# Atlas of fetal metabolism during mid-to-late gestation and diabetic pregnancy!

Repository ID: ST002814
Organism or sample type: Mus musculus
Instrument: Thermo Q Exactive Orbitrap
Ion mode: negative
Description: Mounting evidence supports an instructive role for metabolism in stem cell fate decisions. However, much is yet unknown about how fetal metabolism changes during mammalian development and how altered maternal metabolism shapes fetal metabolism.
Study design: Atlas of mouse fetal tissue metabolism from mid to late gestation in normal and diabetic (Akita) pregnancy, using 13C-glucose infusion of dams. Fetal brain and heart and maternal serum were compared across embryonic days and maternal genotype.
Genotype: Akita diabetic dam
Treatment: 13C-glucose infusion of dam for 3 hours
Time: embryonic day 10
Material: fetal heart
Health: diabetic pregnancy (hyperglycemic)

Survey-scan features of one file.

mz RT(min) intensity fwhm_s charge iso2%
705.796 18.27 3.4e5 21 - -
166.980 18.27 3.4e5 39 - -
143.990 18.27 3.3e5 33 - -
150.961 18.27 3.3e5 53 - -
898.205 18.27 3.3e5 21 - -
188.921 18.27 3.3e5 39 - -
402.883 18.27 3.2e5 33 - -
719.094 18.27 3.2e5 24 - -
878.207 18.27 3.2e5 27 2 -
122.976 18.27 3.1e5 39 - -
347.957 18.27 3.1e5 27 - -
767.747 18.27 3.1e5 18 - -
551.323 18.27 2.8e5 21 - -
162.938 18.27 2.8e5 49 - -
183.024 18.27 2.7e5 46 - -
73.726 18.27 2.7e5 36 - -
817.396 18.27 2.6e5 18 - -
91.636 18.27 2.5e5 27 - -
473.858 18.27 2.3e5 33 - -
388.905 18.27 2.3e5 33 - -
652.813 18.27 2.3e5 30 - -
400.816 18.27 2.2e5 30 - -
694.803 18.27 2.1e5 21 - -
816.082 18.27 2.1e5 21 - -
82.085 18.27 2.0e5 15 - -
789.777 18.27 1.9e5 24 - -
184.941 18.27 1.7e5 34 - -
334.856 18.27 1.7e5 30 - -
228.882 18.27 1.7e5 36 - -
789.738 18.27 1.6e5 40 - -
717.444 18.27 1.6e5 12 - -
754.414 18.27 1.6e5 18 - -
72.755 18.27 1.6e5 21 - -
675.297 18.27 1.6e5 18 - -
984.172 18.27 1.5e5 21 - -
124.000 18.31 5.1e5 46 - -
792.240 18.31 5.1e5 24 2 -
362.890 18.31 5.0e5 36 - -
838.056 18.31 4.9e5 21 - -
79.863 18.31 4.9e5 15 - -
